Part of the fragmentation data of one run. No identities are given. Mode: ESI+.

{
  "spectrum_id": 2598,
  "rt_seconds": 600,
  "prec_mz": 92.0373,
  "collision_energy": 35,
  "mz": [52.0189,52.9138,63.9391,65.0267,66.0217,92.0373],
  "intensity": [100.0,5.4,5.7,16.1,6.4,9.2]
}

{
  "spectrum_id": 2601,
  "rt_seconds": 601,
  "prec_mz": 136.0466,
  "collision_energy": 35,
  "mz": [63.0270,64.0264,64.0303,73.0290,74.0324,91.0547],
  "intensity": [80.6,15.2,51.1,91.0,100.0,4.3]
}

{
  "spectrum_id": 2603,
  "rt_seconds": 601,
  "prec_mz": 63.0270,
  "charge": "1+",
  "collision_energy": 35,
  "mz": [59.9672,61.0114,63.0270],
  "intensity": [1.5,27.0,100.0]
}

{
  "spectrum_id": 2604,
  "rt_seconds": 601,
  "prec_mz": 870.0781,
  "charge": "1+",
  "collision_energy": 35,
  "mz": [124.1462,177.0432,177.9142,179.0401,181.0374,285.0467,336.0520,338.0497,855.0948],
  "intensity": [19.8,58.1,21.2,25.2,20.7,58.3,85.9,100.0,27.2]
}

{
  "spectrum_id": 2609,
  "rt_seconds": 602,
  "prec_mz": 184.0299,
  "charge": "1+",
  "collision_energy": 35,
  "mz": [60.9511,97.0765,101.9776,109.0762,119.9878,137.9981,140.1181,143.0036,161.0141,184.0300],
  "intensity": [4.6,3.1,3.8,5.9,52.0,100.0,4.3,12.8,25.2,4.6]
}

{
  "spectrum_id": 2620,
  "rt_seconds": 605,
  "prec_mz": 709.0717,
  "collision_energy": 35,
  "mz": [71.0377,88.0641,105.0905,177.0434,179.0405,220.2321,230.0463,232.0441,283.0496,285.0468,336.0527,338.0498,389.0552,391.0524],
  "intensity": [16.9,35.2,4.0,100.0,30.4,4.3,6.8,4.0,59.8,40.5,58.8,45.7,3.2,4.5]
}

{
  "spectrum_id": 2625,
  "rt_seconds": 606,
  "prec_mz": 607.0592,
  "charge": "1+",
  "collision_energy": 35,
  "mz": [71.0377,73.0348,75.9477,88.0642,90.0611,109.0672,177.0434,179.0405,181.0375,203.8657,213.0853,218.9307,255.9448,258.2399,283.0495,285.0464,287.0437,336.0536,338.0503,340.0478,342.0446,566.3041],
  "intensity": [16.3,8.9,6.5,59.5,16.2,6.4,73.9,100.0,27.3,8.9,7.0,30.2,6.7,7.6,15.2,67.2,50.5,8.8,63.7,75.6,20.2,9.6]
}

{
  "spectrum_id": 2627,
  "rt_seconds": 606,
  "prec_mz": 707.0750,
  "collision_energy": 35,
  "mz": [71.0377,88.0641,177.0434,230.0473,283.0495,336.0528],
  "intensity": [12.8,36.0,100.0,6.0,91.1,89.1]
}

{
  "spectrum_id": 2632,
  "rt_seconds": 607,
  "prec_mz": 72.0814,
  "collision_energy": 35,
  "mz": [55.0550,57.0580,72.0814],
  "intensity": [11.8,4.2,100.0]
}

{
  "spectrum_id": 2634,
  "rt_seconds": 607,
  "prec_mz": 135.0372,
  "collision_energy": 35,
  "mz": [55.0185,63.0270,73.0290],
  "intensity": [3.1,80.3,100.0]
}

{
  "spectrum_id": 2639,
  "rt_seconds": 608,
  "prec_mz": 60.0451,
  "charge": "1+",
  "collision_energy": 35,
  "mz": [60.0451,60.0581,60.0644],
  "intensity": [79.4,31.9,100.0]
}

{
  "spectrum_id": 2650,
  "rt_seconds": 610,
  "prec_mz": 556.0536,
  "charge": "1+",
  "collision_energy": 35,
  "mz": [63.9290,67.8996,74.9903,81.9909,88.0643,117.9167,154.8641,177.0437,179.0406,181.0378,203.8380,224.8840,239.1017,240.8285,340.0473,340.3956,342.0452,490.8148,502.6006],
  "intensity": [27.2,23.5,24.5,23.2,45.3,25.5,24.4,47.9,100.0,64.2,23.6,27.4,25.0,31.6,33.3,24.2,61.4,29.4,27.9]
}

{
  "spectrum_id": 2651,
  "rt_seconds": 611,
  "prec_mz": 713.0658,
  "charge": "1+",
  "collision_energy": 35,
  "mz": [71.0377,73.0346,88.0641,90.0611,105.0904,177.0435,179.0405,181.0375,218.9470,230.0471,232.0436,283.0499,285.0467,287.0437,289.0400,336.0529,338.0497,340.0471,342.0438,391.0532,393.0500,446.0539],
  "intensity": [16.7,4.5,40.2,16.8,4.9,83.1,100.0,22.3,9.7,7.0,10.0,27.0,82.0,45.9,5.6,26.7,77.1,76.6,11.8,5.9,7.5,3.6]
}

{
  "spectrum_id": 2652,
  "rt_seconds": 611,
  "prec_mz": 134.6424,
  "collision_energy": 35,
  "mz": [63.0270,73.0291],
  "intensity": [79.4,100.0]
}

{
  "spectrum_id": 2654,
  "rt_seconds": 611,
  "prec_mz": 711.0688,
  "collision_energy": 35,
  "mz": [71.0377,73.0346,88.0641,90.0611,105.0904,177.0433,179.0404,181.0373,218.8645,230.0465,232.0432,283.0495,285.0465,287.0432,336.0524,338.0498,340.0473,389.0558,391.0522,444.0537,446.0538],
  "intensity": [18.3,3.7,37.9,7.8,4.9,100.0,75.8,10.1,11.0,6.6,5.8,55.6,76.2,21.3,45.5,99.7,34.4,4.2,10.7,4.2,4.2]
}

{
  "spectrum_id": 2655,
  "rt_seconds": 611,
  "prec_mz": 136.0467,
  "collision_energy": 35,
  "mz": [56.0219,63.0270,64.0264,64.0303,73.0290,74.0324],
  "intensity": [3.4,80.1,21.1,56.9,99.6,100.0]
}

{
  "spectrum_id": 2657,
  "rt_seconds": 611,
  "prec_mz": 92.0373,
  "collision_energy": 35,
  "mz": [52.0190,60.9159,65.0267,66.0218,68.9906,69.0318,69.0367,69.0571,69.0806,69.0926,69.1017,71.9898,72.0655,75.0764],
  "intensity": [100.0,5.9,18.0,5.4,9.4,5.9,5.6,6.2,7.6,8.2,5.8,7.5,7.9,6.5]
}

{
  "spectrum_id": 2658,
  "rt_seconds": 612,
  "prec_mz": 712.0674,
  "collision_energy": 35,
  "mz": [71.0377,88.0641,177.0434,178.0405,179.0405,181.0376,232.0442,283.0497,284.0477,285.0466,286.0432,287.0438,336.0528,337.0489,338.0496,339.0474,340.0465,341.0446,391.0535,392.0511,393.0498,444.0572],
  "intensity": [24.2,44.8,95.2,16.3,89.6,13.4,10.1,53.5,11.2,86.2,21.0,26.1,52.5,9.1,100.0,40.7,46.1,9.1,11.4,9.8,11.2,9.7]
}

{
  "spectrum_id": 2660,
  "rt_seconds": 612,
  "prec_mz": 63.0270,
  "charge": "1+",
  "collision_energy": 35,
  "mz": [59.9672,61.0114,63.0270],
  "intensity": [1.4,27.9,100.0]
}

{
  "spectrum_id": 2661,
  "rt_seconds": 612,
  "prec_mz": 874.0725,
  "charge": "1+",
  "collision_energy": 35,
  "mz": [71.0376,88.0641,177.0432,179.0402,181.0374,283.0492,285.0464,287.0443,336.0530,338.0498,339.0491,340.0468,342.0439,391.0527,392.0507,393.0498,444.0546,445.0547,446.0538,447.0488,553.0584,554.0568],
  "intensity": [18.1,23.2,72.6,79.1,27.4,37.8,68.9,43.8,25.5,100.0,15.1,92.8,26.3,28.8,17.9,29.3,18.3,19.1,27.3,13.5,14.4,17.6]
}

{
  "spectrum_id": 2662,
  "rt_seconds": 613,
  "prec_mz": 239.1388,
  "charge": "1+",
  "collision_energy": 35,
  "mz": [56.0502,84.0812,88.0394,89.0602,100.1124,110.0604,137.9982,148.1120,149.0963,164.1068,165.1387,166.1224,176.1070,193.1335,194.1174,212.1280,218.9515,221.1283,239.1388],
  "intensity": [11.7,2.9,3.0,2.9,3.7,3.3,3.7,5.9,3.5,5.6,19.2,5.1,8.6,94.6,3.3,10.3,2.9,14.8,100.0]
}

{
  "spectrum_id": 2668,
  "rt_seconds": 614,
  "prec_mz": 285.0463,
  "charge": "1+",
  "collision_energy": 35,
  "mz": [74.9164,74.9715,122.9578,138.0554,151.1085,177.0430,177.9312,179.0404,195.0762,197.0920,199.1516,226.1310,239.1025,241.0818,270.1208],
  "intensity": [5.9,5.6,5.3,5.6,4.4,7.4,4.6,5.9,5.3,100.0,4.7,30.2,6.2,51.5,42.4]
}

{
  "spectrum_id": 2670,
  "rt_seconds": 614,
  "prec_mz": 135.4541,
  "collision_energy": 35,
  "mz": [63.0270,73.0291],
  "intensity": [77.1,100.0]
}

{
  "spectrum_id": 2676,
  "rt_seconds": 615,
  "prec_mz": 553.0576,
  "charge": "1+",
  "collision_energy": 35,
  "mz": [51.0592,52.9879,54.9130,57.0034,63.9734,64.0061,88.0639,177.0434,179.0407,181.0374,226.8697,285.0461,287.0435,336.0538,337.2914,338.0506,340.0473,342.0453,367.1414,485.0525,496.6037,517.9064],
  "intensity": [20.2,18.6,22.3,18.4,21.1,19.7,54.5,82.2,92.0,42.6,30.9,31.0,52.1,20.9,18.4,100.0,58.9,29.3,18.9,21.1,22.8,21.5]
}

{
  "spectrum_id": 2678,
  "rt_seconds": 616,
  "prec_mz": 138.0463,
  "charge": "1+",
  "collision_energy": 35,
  "mz": [56.0218,56.0502,58.0657,63.0270,64.0303,65.0228,66.0262,73.0291,74.0324,75.0332,76.0365,76.0390,91.0393,92.0428,138.0465],
  "intensity": [2.3,6.4,2.4,6.1,2.3,53.0,34.3,45.2,60.3,3.5,3.5,3.0,1.9,3.2,100.0]
}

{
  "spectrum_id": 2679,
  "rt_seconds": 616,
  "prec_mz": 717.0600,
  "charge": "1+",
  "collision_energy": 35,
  "mz": [71.0377,73.0347,88.0641,90.0612,177.0433,179.0405,181.0375,183.0350,214.8089,232.0433,234.0408,283.0500,285.0467,287.0437,289.0405,301.9741,338.0498,340.0471,342.0443,344.0411,393.0494,395.0471],
  "intensity": [14.0,8.9,34.5,26.4,41.2,100.0,62.5,7.8,30.5,5.5,5.7,8.5,44.2,83.3,40.4,5.8,38.4,82.2,67.2,19.0,6.9,6.8]
}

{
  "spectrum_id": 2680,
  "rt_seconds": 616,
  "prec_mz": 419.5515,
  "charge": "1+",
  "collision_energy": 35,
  "mz": [59.0330,123.0696,137.0131,141.0239,177.0432,179.0406,251.0470,264.1827,285.0467,287.0423,338.0507],
  "intensity": [27.1,33.8,29.5,31.7,83.6,100.0,58.2,31.0,46.2,37.6,61.0]
}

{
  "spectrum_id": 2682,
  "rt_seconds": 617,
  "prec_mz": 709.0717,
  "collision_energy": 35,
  "mz": [71.0377,88.0641,105.0906,177.0435,179.0405,230.0471,283.0497,285.0465,336.0530,338.0501,389.0564,391.0531,444.0566],
  "intensity": [14.5,32.9,3.5,100.0,29.0,6.6,61.5,42.5,73.1,59.7,4.8,4.0,3.2]
}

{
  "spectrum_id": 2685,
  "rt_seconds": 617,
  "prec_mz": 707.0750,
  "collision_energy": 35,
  "mz": [71.0377,88.0640,105.0907,177.0433,219.2286,230.0466,283.0495,336.0527,389.0556],
  "intensity": [12.3,29.2,3.1,100.0,5.0,6.3,80.3,92.9,3.6]
}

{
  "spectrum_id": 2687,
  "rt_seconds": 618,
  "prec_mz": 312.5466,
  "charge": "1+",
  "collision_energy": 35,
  "mz": [53.0822,76.1065,78.9454,89.1124,91.0546,120.0118,177.0436,179.0408,186.0973,189.1941,220.8440,223.9136,277.6949,302.8867],
  "intensity": [49.0,40.3,53.7,50.1,100.0,44.2,59.9,55.2,45.3,47.7,43.6,46.0,46.3,44.4]
}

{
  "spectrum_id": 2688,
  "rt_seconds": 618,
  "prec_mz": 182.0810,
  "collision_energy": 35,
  "mz": [319.1865,329.9530,368.4170,443.3486,496.9906,1024.7278,1335.6560,1491.3595,1575.3658,2033.5807,2513.4963,2883.4199,3032.5298,3695.0889],
  "intensity": [73.5,77.1,72.3,66.7,66.6,74.0,84.8,90.9,90.2,96.9,84.9,100.0,89.0,95.6]
}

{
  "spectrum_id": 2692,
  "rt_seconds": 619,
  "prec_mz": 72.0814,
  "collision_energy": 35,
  "mz": [55.0550,57.0581,72.0814],
  "intensity": [9.5,3.4,100.0]
}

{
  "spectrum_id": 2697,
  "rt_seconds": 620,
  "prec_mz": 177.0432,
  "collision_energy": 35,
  "mz": [58.0658,60.0452,63.8924,65.8835,76.9284,149.0233],
  "intensity": [8.7,6.8,6.8,7.0,10.0,100.0]
}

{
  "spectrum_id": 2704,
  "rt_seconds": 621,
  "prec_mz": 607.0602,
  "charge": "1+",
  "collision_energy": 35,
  "mz": [65.9746,66.0404,71.0377,73.0349,88.0641,90.0612,105.0906,177.0435,179.0405,181.0376,230.0469,232.0436,283.0493,285.0468,287.0437,289.0408,297.9832,336.0536,338.0498,340.0471,342.0438,564.1970],
  "intensity": [5.1,4.8,22.6,5.1,44.4,19.0,4.6,67.0,100.0,29.2,4.3,4.3,23.6,70.2,54.1,9.4,4.1,11.2,57.0,70.0,23.2,5.9]
}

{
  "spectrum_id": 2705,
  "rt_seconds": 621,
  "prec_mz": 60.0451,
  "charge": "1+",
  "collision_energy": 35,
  "mz": [60.0451,60.0581,60.0645],
  "intensity": [78.0,33.0,100.0]
}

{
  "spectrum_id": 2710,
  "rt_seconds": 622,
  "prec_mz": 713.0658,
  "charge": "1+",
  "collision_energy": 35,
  "mz": [71.0376,73.0346,88.0640,90.0611,177.0433,179.0403,181.0374,221.1839,232.0431,283.0493,285.0465,287.0436,289.0406,336.0526,338.0496,339.0490,340.0467,342.0432,391.0519,393.0495,395.0479,446.0534],
  "intensity": [17.5,5.1,39.5,10.1,86.8,100.0,20.0,5.0,5.9,24.6,78.8,38.6,8.0,20.4,89.9,6.2,66.5,13.9,6.2,11.0,4.9,6.1]
}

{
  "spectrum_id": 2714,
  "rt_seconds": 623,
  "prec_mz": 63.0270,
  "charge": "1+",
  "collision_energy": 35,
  "mz": [59.9672,61.0114,63.0270],
  "intensity": [1.5,27.8,100.0]
}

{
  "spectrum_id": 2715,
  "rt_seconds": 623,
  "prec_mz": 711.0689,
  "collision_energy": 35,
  "mz": [71.0378,73.0347,88.0641,90.0612,105.0903,177.0434,179.0405,181.0375,218.8590,230.0467,232.0437,283.0497,285.0466,287.0441,336.0526,336.0735,338.0499,340.0475,391.0540,444.0572,446.0536],
  "intensity": [16.6,3.1,32.7,7.0,4.2,100.0,73.7,8.1,8.6,5.4,5.8,48.5,67.3,14.7,49.8,3.8,79.2,27.3,8.7,3.5,3.1]
}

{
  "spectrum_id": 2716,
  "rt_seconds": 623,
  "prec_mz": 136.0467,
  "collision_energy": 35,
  "mz": [56.0219,63.0270,64.0264,64.0304,73.0291,74.0324],
  "intensity": [3.9,82.0,20.2,59.0,98.0,100.0]
}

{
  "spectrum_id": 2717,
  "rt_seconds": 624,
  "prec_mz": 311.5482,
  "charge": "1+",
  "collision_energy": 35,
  "mz": [88.0639,90.0609,101.1185,111.8964,131.0279,177.0433,179.0403,221.9596,251.8206,254.8939,254.9505,263.8706,268.8742,277.2132,285.8642],
  "intensity": [50.4,37.6,31.9,33.6,35.3,100.0,56.3,64.6,34.5,38.3,40.2,37.5,32.6,36.3,42.6]
}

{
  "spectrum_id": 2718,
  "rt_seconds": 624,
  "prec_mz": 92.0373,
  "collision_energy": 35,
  "mz": [52.0189,60.9176,65.0265,84.0342],
  "intensity": [100.0,7.9,12.0,8.5]
}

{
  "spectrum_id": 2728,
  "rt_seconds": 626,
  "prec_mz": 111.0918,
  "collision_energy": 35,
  "mz": [70.0658,111.0919],
  "intensity": [15.4,100.0]
}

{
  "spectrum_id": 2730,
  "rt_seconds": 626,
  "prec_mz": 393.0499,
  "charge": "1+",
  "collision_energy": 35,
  "mz": [56.9731,64.0156,71.0377,88.0640,151.0390,157.8938,177.0434,179.0405,246.7544,255.8750,282.2904,302.0813],
  "intensity": [39.8,33.1,41.9,87.5,30.6,38.1,85.4,100.0,34.8,32.5,36.8,31.0]
}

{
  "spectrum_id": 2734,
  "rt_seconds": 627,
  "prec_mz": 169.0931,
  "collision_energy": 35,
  "mz": [74.9317,104.0742,105.9960,122.0845,124.0064,151.0826,169.0929],
  "intensity": [4.2,41.8,9.8,29.6,100.0,18.2,17.7]
}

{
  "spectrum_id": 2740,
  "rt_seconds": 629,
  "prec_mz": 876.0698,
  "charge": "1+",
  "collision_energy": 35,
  "mz": [71.0376,88.0641,177.0434,179.0403,181.0377,283.0500,285.0467,287.0435,289.0416,336.0528,338.0497,340.0471,342.0436,391.0525,392.0507,393.0498,395.0461,446.0524,447.0522,448.0498,554.0558,555.0551],
  "intensity": [14.3,13.5,49.0,80.8,32.0,30.5,55.1,57.7,22.9,18.3,69.5,100.0,52.3,19.3,17.3,26.5,17.8,24.1,15.3,21.6,18.2,12.6]
}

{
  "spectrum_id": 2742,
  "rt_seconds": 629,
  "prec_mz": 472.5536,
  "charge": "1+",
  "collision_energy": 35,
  "mz": [62.8890,64.0070,177.0433,285.8339,285.8526,287.1757,321.7499,338.0514,350.1602],
  "intensity": [46.1,49.4,100.0,59.6,48.1,50.8,49.0,65.1,48.6]
}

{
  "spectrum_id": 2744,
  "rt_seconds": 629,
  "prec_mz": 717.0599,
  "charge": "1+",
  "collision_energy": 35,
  "mz": [71.0378,73.0347,88.0641,90.0611,105.0906,177.0434,179.0404,181.0375,183.0345,283.0498,285.0467,287.0437,289.0408,291.0374,338.0498,340.0468,342.0439,344.0409,393.0514,395.0476,448.0517,714.9065],
  "intensity": [13.3,8.8,39.7,22.9,5.1,35.5,100.0,53.4,8.4,6.3,42.5,75.3,35.6,6.2,37.7,74.4,55.2,14.9,3.8,5.5,4.9,4.5]
}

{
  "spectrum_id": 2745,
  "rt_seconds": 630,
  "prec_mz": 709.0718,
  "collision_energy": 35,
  "mz": [71.0377,88.0641,90.0610,177.0434,179.0404,230.0465,232.0435,283.0496,285.0465,336.0527,338.0499,389.0554,391.0538],
  "intensity": [15.1,32.1,3.1,100.0,31.1,6.9,4.3,69.0,47.0,79.3,66.0,4.9,8.9]
}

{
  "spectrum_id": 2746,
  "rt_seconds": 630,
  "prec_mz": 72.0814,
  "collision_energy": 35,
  "mz": [55.0550,57.0580,72.0814],
  "intensity": [10.5,3.3,100.0]
}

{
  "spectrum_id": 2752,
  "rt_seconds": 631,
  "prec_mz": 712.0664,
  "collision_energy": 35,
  "mz": [71.0378,88.0641,177.0434,178.0406,179.0404,180.0374,181.0375,283.0497,284.0460,285.0467,286.0427,287.0441,336.0527,337.0511,338.0499,339.0469,340.0471,341.0441,342.0436,391.0534,392.0510,393.0507],
  "intensity": [20.1,42.5,100.0,15.7,67.3,8.1,17.4,44.8,12.7,69.8,19.0,32.8,38.7,16.6,97.2,25.3,46.7,9.9,7.9,21.9,9.5,17.2]
}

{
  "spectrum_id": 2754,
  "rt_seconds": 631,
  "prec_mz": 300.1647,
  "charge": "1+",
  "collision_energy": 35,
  "mz": [56.9596,64.0001,77.0498,89.0599,115.8552,234.2944,246.9290,249.8547,300.1644],
  "intensity": [80.4,68.9,67.3,70.2,62.7,70.2,66.8,71.1,100.0]
}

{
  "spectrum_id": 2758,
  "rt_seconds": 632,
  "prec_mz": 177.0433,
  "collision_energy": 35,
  "mz": [63.9846,64.9338,76.9286,117.0740,149.0234,169.9522],
  "intensity": [7.2,8.0,24.0,16.0,100.0,7.6]
}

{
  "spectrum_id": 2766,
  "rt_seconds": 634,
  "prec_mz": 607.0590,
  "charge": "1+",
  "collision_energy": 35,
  "mz": [63.9714,64.0862,71.0376,73.0347,88.0641,90.0611,105.0904,177.0433,179.0403,181.0374,202.8116,226.8447,232.0435,278.0755,283.0497,285.0464,287.0436,289.0408,336.0526,338.0494,340.0468,342.0444],
  "intensity": [3.5,3.7,21.2,5.6,49.9,16.2,4.3,63.6,100.0,20.7,3.6,3.7,3.9,3.6,17.7,62.1,40.8,8.2,6.6,59.5,73.1,17.0]
}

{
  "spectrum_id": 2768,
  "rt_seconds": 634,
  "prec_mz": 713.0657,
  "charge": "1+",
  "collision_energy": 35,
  "mz": [71.0377,73.0346,88.0640,90.0611,177.0433,179.0403,181.0374,230.0465,232.0435,283.0493,285.0464,287.0435,289.0403,301.9982,336.0522,338.0497,340.0467,342.0441,391.0514,393.0502,444.0551,446.0540],
  "intensity": [18.3,3.7,42.0,14.0,87.5,100.0,24.1,4.0,9.6,32.8,71.3,43.9,4.5,8.1,20.8,92.2,68.5,13.2,7.2,10.6,3.5,4.0]
}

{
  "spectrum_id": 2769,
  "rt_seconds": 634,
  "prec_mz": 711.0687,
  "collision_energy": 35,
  "mz": [71.0377,73.0347,88.0641,90.0610,105.0903,177.0433,179.0404,181.0373,194.0700,218.9337,230.0461,232.0434,283.0495,285.0465,287.0434,336.0317,336.0527,338.0497,340.0469,391.0527,393.0495,444.0564],
  "intensity": [15.2,3.2,41.0,7.0,4.4,100.0,68.9,5.6,3.5,7.6,5.2,7.9,58.6,74.1,20.7,3.5,43.0,90.0,28.6,10.2,4.1,5.5]
}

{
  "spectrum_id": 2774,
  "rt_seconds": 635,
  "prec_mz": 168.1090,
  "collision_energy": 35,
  "mz": [89.0423,102.0221,103.0708,103.0770,104.0741,120.0327,121.0812,121.0874,122.0118,122.0845,145.0277,150.0792,150.0856,151.0826],
  "intensity": [3.0,6.0,100.0,79.3,22.1,5.2,66.1,51.9,3.4,12.1,8.0,46.6,31.9,3.5]
}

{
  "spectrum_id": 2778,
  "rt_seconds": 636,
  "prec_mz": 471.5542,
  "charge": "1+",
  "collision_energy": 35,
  "mz": [111.8499,122.1346,138.1739,139.1340,225.1707,338.0501,359.6547,376.3932],
  "intensity": [62.1,62.2,79.6,75.8,61.3,100.0,63.9,68.6]
}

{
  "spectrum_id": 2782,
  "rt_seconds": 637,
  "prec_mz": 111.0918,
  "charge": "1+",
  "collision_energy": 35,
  "mz": [70.0658,111.0919],
  "intensity": [16.3,100.0]
}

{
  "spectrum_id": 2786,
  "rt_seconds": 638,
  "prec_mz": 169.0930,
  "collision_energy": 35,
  "mz": [104.0742,122.0845,124.0064,151.0826,169.0931],
  "intensity": [100.0,64.5,22.9,42.0,42.7]
}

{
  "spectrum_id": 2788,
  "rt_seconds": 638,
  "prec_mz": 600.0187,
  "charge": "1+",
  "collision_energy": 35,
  "mz": [56.9226,69.0817,72.0397,130.1314,152.0797,220.8668,226.1317,226.8789,295.9230,305.8947,478.0428],
  "intensity": [42.0,39.3,44.1,42.4,44.3,100.0,40.5,42.1,47.2,42.9,49.9]
}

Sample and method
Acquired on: Q Exactive
Sample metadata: time: 48 hours; dose: 90 nM; method: HILIC positive mode DDA; setting: Puget Sound seawater, 8 m depth, summer; material: marine particulate matter on filter; treatment: 13C7,15N-labelled homarine; latitude and longitude as deposited: 48.15 N, 123.01 W
Project: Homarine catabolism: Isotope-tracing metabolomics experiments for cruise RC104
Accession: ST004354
